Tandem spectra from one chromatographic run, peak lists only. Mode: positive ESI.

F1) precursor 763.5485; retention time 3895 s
# m/z, Relative intensity
184.0220, 100
185.0834, 19
186.0967, 9
393.4184, 6
394.3886, 5
577.6543, 5
578.6090, 34
617.6359, 7
622.7850, 14
639.6813, 12
663.6879, 6
664.5771, 20
665.6303, 9
703.7534, 8
704.8284, 5
744.8239, 11
745.7612, 24
746.6638, 9

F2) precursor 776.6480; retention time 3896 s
# m/z, Relative intensity
184.0207, 100
185.0817, 3
385.3243, 3
390.3227, 2
392.3345, 8
577.6869, 7
591.6685, 14
635.7100, 5
652.7639, 3
733.6882, 2
758.8016, 5

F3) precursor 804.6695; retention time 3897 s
# m/z, Relative intensity
184.0299, 100
185.0321, 17
186.0056, 5
420.4748, 2
605.6754, 30
619.6404, 3
662.8857, 2
663.7563, 12
680.7303, 8
705.5999, 14
745.6204, 6
761.7384, 3
786.1022, 3
786.8604, 4

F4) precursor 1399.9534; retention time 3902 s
# m/z, Relative intensity
548.4666, 73
573.4503, 42
576.7988, 37
821.7161, 43
824.6831, 66
827.3773, 29
850.6718, 47
851.6309, 62
932.5933, 29
1219.2109, 28
1257.4738, 27
1290.9565, 44
1316.3149, 49
1340.9707, 33
1370.9321, 37
1382.6317, 38
1383.4000, 100
1384.1993, 42

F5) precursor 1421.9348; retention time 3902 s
# m/z, Relative intensity
95.0850, 4
109.1008, 3
121.1009, 3
135.1164, 3
176.9917, 4
195.0023, 3
237.2206, 4
256.9579, 12
265.2518, 2
274.9683, 100
547.4700, 19
548.4731, 2
573.4859, 28
574.4893, 4
575.5015, 28
576.5049, 4
601.5173, 17
602.5203, 2

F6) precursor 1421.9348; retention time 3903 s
# m/z, Relative intensity
547.5298, 21
573.5582, 34
575.5172, 33
599.5612, 2
601.5847, 20
803.4622, 3
821.4791, 60
823.4825, 6
829.4819, 4
831.5221, 5
847.5111, 100
849.4978, 98
857.5812, 3
873.5045, 7
875.5079, 68

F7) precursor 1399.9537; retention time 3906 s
# m/z, Relative intensity
547.5388, 23
573.4076, 25
575.6064, 31
601.8277, 18
822.6122, 24
823.5233, 17
842.0201, 18
851.6108, 33
878.6888, 14
1107.2156, 16
1119.7717, 15
1121.6573, 14
1286.2543, 19
1321.0719, 18
1339.3732, 18
1340.1697, 24
1381.9827, 100
1383.0250, 32

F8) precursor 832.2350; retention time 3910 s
# m/z, Relative intensity
124.9370, 28
147.0651, 13
149.0446, 23
167.9792, 100
184.0725, 24
185.9897, 49
221.0837, 36
266.9979, 14
281.0501, 40
285.0088, 17
299.0587, 10
341.0165, 22
344.9732, 7
355.0685, 28
359.0243, 7
400.9841, 8
788.5606, 27
789.5651, 38

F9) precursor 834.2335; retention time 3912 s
# m/z, Relative intensity
147.0651, 24
149.0444, 40
221.0836, 74
223.0799, 18
225.0419, 18
266.9982, 18
281.0500, 65
282.0506, 22
283.0473, 26
285.0088, 18
299.0602, 32
341.0164, 30
343.0142, 21
355.0686, 100
356.0693, 54
357.0664, 78
415.0365, 18
417.0329, 20

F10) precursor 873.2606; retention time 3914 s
# m/z, Relative intensity
184.0635, 56
185.1689, 11
599.6291, 100
687.6758, 39
688.6616, 13
771.5715, 9
772.6412, 8
812.0327, 7
812.8592, 8
813.7245, 58
814.7358, 44
816.0038, 7
829.8054, 7
830.8207, 12
836.9464, 6
854.8835, 47
855.8286, 39
856.6492, 9

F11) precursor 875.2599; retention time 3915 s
# m/z, Relative intensity
184.0057, 2
600.8335, 6
601.6394, 33
621.2288, 2
689.7428, 19
690.6968, 19
691.7366, 4
733.6538, 10
734.7687, 8
751.6138, 3
752.5845, 6
815.5846, 100
816.6146, 57
831.5970, 10
832.6980, 6
839.7091, 3
856.7287, 8
857.6613, 11

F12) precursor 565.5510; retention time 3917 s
# m/z, Relative intensity
113.0310, 14
123.0827, 6
127.0450, 17
141.0489, 21
155.0839, 29
169.0919, 27
183.1088, 28
197.1115, 18
211.1949, 8
239.1973, 19
253.2173, 44
257.2326, 9
281.1958, 10
291.2660, 41
297.2822, 47
309.2677, 100
537.7432, 6
547.5870, 16

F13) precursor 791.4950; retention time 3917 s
# m/z, Relative intensity
184.0114, 14
185.0080, 2
321.9654, 19
417.4624, 44
435.4744, 100
605.6534, 9
606.6705, 51
645.8258, 4
648.7786, 3
649.7414, 15
650.7297, 9
667.8151, 6
671.7429, 3
693.7753, 5
731.6578, 3
772.7839, 4
773.8815, 8
774.5394, 11

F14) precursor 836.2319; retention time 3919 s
# m/z, Relative intensity
280.9721, 14
283.0340, 14
355.0222, 47
356.0270, 37
357.0575, 82
358.0509, 33
359.0433, 21
361.1987, 18
431.1552, 10
476.4098, 100
505.0959, 12
507.1996, 10
651.5806, 12
776.5994, 20
777.6590, 23
792.6442, 68
793.6953, 30
818.7090, 19

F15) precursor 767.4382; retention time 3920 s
# m/z, Relative intensity
184.0249, 7
340.0043, 24
375.3748, 43
393.4234, 100
620.6407, 14
625.6954, 8
626.5518, 16
642.6583, 15
646.6871, 8
647.6755, 24
668.6299, 11
669.5859, 33
707.5675, 30
708.6412, 23
711.6186, 6
723.5588, 7
748.6419, 9
750.1268, 38

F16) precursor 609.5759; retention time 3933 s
# m/z, Relative intensity
97.1008, 3
111.1165, 2
268.2994, 100
269.3025, 26
286.3100, 19
287.3134, 5
340.3569, 33
341.3600, 11
590.6223, 41
591.6259, 32
592.6284, 2

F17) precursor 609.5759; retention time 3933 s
# m/z, Relative intensity
269.2962, 9
286.3404, 12
287.3314, 2
340.4116, 9
341.3709, 3
590.7678, 100
591.5550, 56

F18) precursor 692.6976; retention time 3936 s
# m/z, Relative intensity
95.0852, 5
97.1008, 3
109.1007, 3
111.1164, 3
123.1169, 3
184.0727, 100
291.0443, 2
309.2782, 5
323.3282, 3
337.3073, 3
340.3542, 2
674.7103, 2

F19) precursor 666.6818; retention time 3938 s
# m/z, Relative intensity
266.2832, 17
267.2867, 15
283.2634, 15
309.2784, 18
311.2932, 100
444.8157, 7
496.2665, 9
497.2712, 24
498.2733, 20
542.4919, 16
550.8605, 13
553.3301, 12
554.3394, 22
561.7770, 7
606.6512, 16
610.3936, 8
648.6532, 27
666.6885, 49

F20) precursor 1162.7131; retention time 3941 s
# m/z, Relative intensity
462.2729, 25
552.5958, 35
637.3580, 25
790.6747, 33
820.8436, 22
839.7975, 26
853.3895, 39
856.6515, 39
907.6711, 26
968.8954, 33
994.9288, 25
1035.4417, 29
1077.6255, 40
1118.6820, 60
1129.0712, 27
1144.5094, 81
1145.2637, 100
1146.1471, 37

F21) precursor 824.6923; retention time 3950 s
# m/z, Relative intensity
111.0435, 3
124.9993, 3
146.9813, 24
184.0726, 100
185.0761, 8
186.0772, 2
549.4857, 10
619.5997, 23
641.5826, 13
765.5732, 48

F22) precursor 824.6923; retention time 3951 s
# m/z, Relative intensity
184.0063, 5
525.4955, 10
549.5604, 100
550.5334, 2
551.4899, 28
553.5123, 24
579.5195, 13
683.6739, 4
765.6538, 89
781.7047, 4
805.9968, 2
806.9938, 8
807.7410, 13

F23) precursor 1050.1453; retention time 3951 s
# m/z, Relative intensity
268.2996, 13
269.3027, 9
296.3307, 12
297.3338, 10
298.3373, 2
506.5654, 4
507.5683, 6
508.5717, 3
524.5753, 53
525.5780, 100
526.5811, 53
527.5846, 6

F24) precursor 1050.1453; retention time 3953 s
# m/z, Relative intensity
524.8544, 51
525.6852, 100
526.5244, 43

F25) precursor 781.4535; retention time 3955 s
# m/z, Relative intensity
339.9865, 18
389.3827, 43
407.3817, 100
764.2482, 19

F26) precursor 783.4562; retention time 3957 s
# m/z, Relative intensity
183.9662, 6
292.3188, 3
339.9952, 19
340.9727, 10
341.9711, 16
389.3665, 44
390.3918, 34
391.3950, 33
407.4252, 100
408.4555, 73
409.4056, 89
599.5601, 13
600.5603, 8
723.5283, 73
724.5157, 33
764.5673, 11
765.7234, 22
766.4489, 40

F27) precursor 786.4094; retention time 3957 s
# m/z, Relative intensity
183.9900, 48
339.2878, 9
364.2521, 11
367.4387, 3
390.4142, 3
392.2748, 100
395.3478, 27
420.4266, 17
423.4060, 4
447.7829, 3
448.3983, 56
474.3646, 13
476.4844, 5
645.6870, 6
726.5895, 6
767.8895, 6
768.7174, 30
769.6645, 3

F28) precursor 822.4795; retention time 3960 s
# m/z, Relative intensity
184.0270, 100
184.9462, 4
521.4980, 3
523.6452, 3
548.6755, 5
549.6672, 3
637.6818, 3
639.7332, 4
681.7466, 8
698.7800, 3
699.6840, 3
724.5911, 5
763.0002, 10
763.6774, 94
779.7589, 44
804.1588, 7
804.9031, 10
806.1747, 3

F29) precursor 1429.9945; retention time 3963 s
# m/z, Relative intensity
576.5408, 37
601.5991, 17
602.6608, 26
829.5968, 12
837.4928, 13
853.5197, 16
854.7377, 17
904.8094, 13
905.8287, 66
906.8032, 100
1238.1498, 14
1284.1287, 13
1342.2867, 13
1357.0502, 15
1369.2849, 21
1370.1694, 25
1411.5126, 28
1412.4235, 48

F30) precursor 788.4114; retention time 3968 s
# m/z, Relative intensity
183.9506, 100
184.9566, 3
647.7430, 7
769.7395, 7
770.7711, 5

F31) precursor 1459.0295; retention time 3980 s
# m/z, Relative intensity
575.5400, 12
839.5598, 8
841.4551, 11
853.5966, 45
857.4766, 23
867.4114, 62
869.5780, 11
870.8474, 9
871.4939, 92
875.6099, 10
879.4493, 11
881.5498, 10
883.5540, 11
885.5759, 100
897.4871, 26
899.6046, 23
1441.1223, 13
1441.9547, 12

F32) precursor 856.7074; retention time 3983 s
# m/z, Relative intensity
184.0039, 100
184.9655, 4
592.5855, 3
715.7378, 37
769.4379, 2
796.6119, 3
797.6846, 3
837.8426, 3
838.9163, 5

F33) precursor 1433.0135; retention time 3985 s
# m/z, Relative intensity
576.6796, 25
827.4324, 26
840.5380, 25
849.6394, 56
850.6313, 43
851.8696, 25
853.8177, 45
857.5909, 50
858.5947, 46
867.7889, 23
871.6182, 47
874.3208, 26
1127.7983, 20
1177.1249, 20
1365.3286, 21
1414.2968, 21
1415.2264, 100
1416.0836, 81

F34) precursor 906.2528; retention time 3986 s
# m/z, Relative intensity
147.0653, 18
149.0445, 31
184.0728, 100
185.0765, 7
207.0317, 17
221.0839, 65
225.0423, 25
239.0944, 14
266.9984, 16
281.0503, 48
285.0090, 17
299.0607, 22
341.0169, 82
355.0688, 91
359.0276, 38
400.9834, 17
415.0356, 17
429.0874, 29

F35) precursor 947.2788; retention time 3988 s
# m/z, Relative intensity
650.4827, 10
665.5146, 25
701.0763, 11
704.4029, 13
825.7936, 10
843.6306, 10
862.8988, 17
864.6917, 27
865.7148, 26
884.8585, 11
886.7721, 28
887.7256, 38
888.7752, 41
911.1052, 12
912.0897, 24
928.8203, 100
929.8371, 91
930.8775, 13

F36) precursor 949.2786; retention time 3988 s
# m/z, Relative intensity
520.5549, 12
535.3788, 11
579.6943, 13
611.8099, 12
864.7560, 31
866.9152, 15
868.0157, 26
875.8402, 17
888.5677, 22
889.7747, 22
891.0277, 13
913.8082, 19
928.9671, 11
930.0617, 13
931.0179, 53
931.9526, 100
932.9030, 26
940.4103, 22

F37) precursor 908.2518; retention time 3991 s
# m/z, Relative intensity
147.0651, 23
149.0444, 43
184.0726, 100
207.0319, 18
221.0837, 71
222.0840, 18
225.0422, 27
281.0499, 48
299.0602, 21
341.0164, 68
342.0170, 32
343.0144, 37
355.0684, 66
356.0692, 39
357.0662, 41
359.0266, 33
361.0251, 18
429.0869, 19

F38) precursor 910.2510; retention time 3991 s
# m/z, Relative intensity
149.0443, 64
184.0725, 55
221.0837, 100
222.0841, 39
223.0799, 49
225.0422, 38
281.0502, 56
282.0506, 36
283.0470, 41
341.0169, 63
342.0167, 51
343.0143, 86
355.0690, 60
356.0694, 64
357.0666, 98
358.0671, 36
359.0303, 33
361.0251, 41

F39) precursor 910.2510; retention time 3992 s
# m/z, Relative intensity
281.0434, 8
283.0147, 9
341.0370, 14
342.0212, 12
343.0198, 24
344.0273, 9
355.0565, 29
356.0859, 30
357.1100, 50
358.1100, 13
359.0705, 13
429.1158, 39
430.1365, 45
431.1302, 100
432.1220, 45
433.1082, 40
891.9664, 7
893.1575, 16

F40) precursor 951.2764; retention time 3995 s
# m/z, Relative intensity
546.5722, 24
858.0890, 11
865.8527, 92
866.8452, 99
867.9442, 13
889.9239, 14
890.8358, 24
891.7831, 42
892.9070, 25
893.7527, 25
906.2103, 16
915.2831, 11
916.0109, 18
930.3114, 11
932.9534, 78
933.9834, 100
934.9091, 21
942.4744, 14

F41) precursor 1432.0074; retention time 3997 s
# m/z, Relative intensity
575.6157, 48
577.6428, 20
604.7488, 27
605.6279, 36
832.6505, 20
843.5104, 20
849.3134, 41
851.5699, 20
857.5204, 53
878.2654, 20
881.6813, 37
1159.1517, 26
1372.3289, 35
1374.7542, 19
1385.3275, 34
1386.4203, 18
1414.0513, 100
1414.9435, 49

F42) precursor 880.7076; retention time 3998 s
# m/z, Relative intensity
183.9447, 80
184.8516, 2
278.8600, 2
283.3053, 3
592.4998, 3
606.6248, 2
696.6469, 2
697.7216, 5
739.6821, 25
819.7708, 8
820.6937, 100
821.6567, 95
862.8087, 6

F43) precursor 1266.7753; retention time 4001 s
# m/z, Relative intensity
365.2170, 10
559.5967, 9
655.4962, 9
682.0584, 10
1092.7443, 10
1188.9760, 12
1193.0050, 15
1204.7120, 9
1206.0851, 32
1207.0319, 38
1208.3474, 26
1209.1211, 9
1219.6757, 8
1224.2959, 13
1231.2772, 16
1236.6932, 13
1248.5886, 92
1249.3408, 100

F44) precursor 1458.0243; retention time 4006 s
# m/z, Relative intensity
578.5037, 30
602.6273, 28
603.5188, 90
604.6871, 77
851.6320, 27
853.6237, 49
855.5349, 36
857.5896, 100
871.4956, 28
875.5026, 67
879.6050, 33
880.6222, 35
883.6577, 56
897.4781, 49
1398.2267, 27
1423.4032, 28
1439.2040, 44
1440.1021, 91

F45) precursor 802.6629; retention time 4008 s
# m/z, Relative intensity
184.0007, 100
603.6280, 3
661.7223, 19
759.7337, 2
783.8776, 6
784.8508, 10

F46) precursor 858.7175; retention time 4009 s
# m/z, Relative intensity
183.9789, 100
184.9810, 21
185.9427, 7
593.5638, 2
673.5532, 2
798.8403, 3
799.6870, 2
815.6744, 2
839.8464, 3
840.8929, 9
841.8120, 2

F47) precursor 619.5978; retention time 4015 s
# m/z, Relative intensity
135.0082, 8
137.0179, 6
149.0178, 7
163.0537, 7
247.2411, 6
268.2489, 29
269.2459, 8
297.2629, 9
340.3444, 10
345.3551, 53
363.3705, 100
368.4221, 58
369.4308, 22
373.4085, 15
391.4257, 27
583.6191, 6
600.6219, 8
601.5927, 30

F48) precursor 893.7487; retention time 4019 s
# m/z, Relative intensity
129.0861, 3
146.9813, 17
158.2026, 3
184.0726, 100
185.0768, 11
219.9703, 2
460.3916, 3
524.5795, 5
546.2055, 3
558.3925, 3
656.5027, 3
688.6178, 6
710.6106, 5
744.6087, 3
815.6677, 3
883.3367, 3

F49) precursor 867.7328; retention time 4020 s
# m/z, Relative intensity
120.9656, 7
124.9997, 4
146.9811, 63
164.0077, 3
184.0726, 100
185.0758, 8
193.1426, 3
207.9987, 4
211.0000, 3
402.3809, 3
552.3784, 3
577.5189, 4
599.4939, 4
644.6595, 3
662.6816, 13
683.6494, 5
684.6597, 66
808.6535, 10

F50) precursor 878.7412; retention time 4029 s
# m/z, Relative intensity
579.5653, 68
603.6238, 100
819.7357, 36
861.5915, 10

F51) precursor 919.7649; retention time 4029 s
# m/z, Relative intensity
103.1082, 4
146.9809, 20
184.0726, 100
185.0768, 5
353.8968, 3
355.1888, 3
391.8550, 4
395.1375, 4
399.2492, 3
461.1956, 3
486.5520, 3
550.5854, 6
639.1397, 14
640.1467, 4
685.3676, 3
737.6439, 12
832.5856, 12
861.6414, 4

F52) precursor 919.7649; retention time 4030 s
# m/z, Relative intensity
550.6967, 29
620.7412, 12
636.9682, 11
639.2675, 41
648.7230, 13
735.7615, 18
736.7257, 17
832.6694, 29
834.7062, 16
837.7643, 21
843.8391, 11
859.7683, 65
860.7817, 49
861.8079, 26
883.9424, 16
901.2316, 49
901.9114, 100
903.0493, 16

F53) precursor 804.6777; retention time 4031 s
# m/z, Relative intensity
184.0376, 100
184.9790, 3
605.6584, 28
619.6823, 2
663.7905, 4
745.6216, 4
786.8387, 4

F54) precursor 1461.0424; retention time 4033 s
# m/z, Relative intensity
603.8220, 22
853.5503, 27
854.7262, 34
857.6531, 35
867.6750, 51
868.5883, 26
871.5852, 54
872.6256, 58
874.7037, 20
880.5898, 29
885.0919, 35
885.8490, 82
886.6699, 100
900.7562, 30
1179.0072, 22
1399.1671, 25
1401.1636, 26
1443.0896, 81

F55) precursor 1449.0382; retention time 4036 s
# m/z, Relative intensity
118.0022, 8
198.9747, 9
256.9579, 10
274.9680, 100
278.9395, 29
296.9496, 23
344.1474, 7
573.4811, 12
574.4924, 15
575.4996, 11
576.5011, 10
577.5099, 6
578.5106, 7
599.5011, 14
600.4999, 8
601.5172, 13
871.4322, 7
873.4476, 9

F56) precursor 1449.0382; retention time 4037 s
# m/z, Relative intensity
573.6005, 11
575.6026, 24
577.7383, 11
600.6476, 9
601.6534, 23
847.6522, 24
848.5912, 16
849.5422, 60
854.5746, 11
855.5647, 55
856.4803, 9
871.7102, 13
872.6425, 13
873.5961, 100
874.5878, 25
875.6561, 74
876.7212, 14
877.6873, 11

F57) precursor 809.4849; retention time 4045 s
# m/z, Relative intensity
340.0416, 16
435.4764, 100
791.8878, 4
792.5810, 12

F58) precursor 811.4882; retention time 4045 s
# m/z, Relative intensity
183.9680, 6
339.9818, 21
340.9580, 7
341.9776, 12
417.4900, 45
418.4839, 33
419.4568, 32
435.3998, 100
436.4618, 76
437.4336, 80
627.6300, 6
751.6078, 36
752.6624, 20
767.6605, 10
768.6837, 4
792.7677, 10
793.6258, 18
794.4655, 26

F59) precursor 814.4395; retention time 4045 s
# m/z, Relative intensity
95.0848, 3
97.1005, 3
124.9994, 3
135.1167, 3
184.0727, 100
185.0764, 4
207.9977, 5
339.2883, 61
367.3196, 5
378.4092, 5
392.2900, 4
395.3510, 8
423.3819, 29
425.3982, 4
451.4125, 8
476.3848, 11
629.5417, 2
814.4424, 47

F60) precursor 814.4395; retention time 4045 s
# m/z, Relative intensity
184.0126, 22
339.2954, 17
364.2888, 10
390.3126, 7
392.3514, 41
395.3202, 4
420.4650, 19
423.4316, 13
448.4285, 9
474.5020, 6
476.4449, 100
628.6335, 4
629.6335, 14
673.7166, 6
770.7981, 3
795.8463, 10
796.7648, 26
797.8447, 4

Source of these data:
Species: Homo sapiens
Acquired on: LTQ Orbitrap Velos
Run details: material: Calu-3 2B4 cells; time: 0 hours; treatment: MERS-CoV delta35 mutant infection; method: lipidomics, positive mode
Project: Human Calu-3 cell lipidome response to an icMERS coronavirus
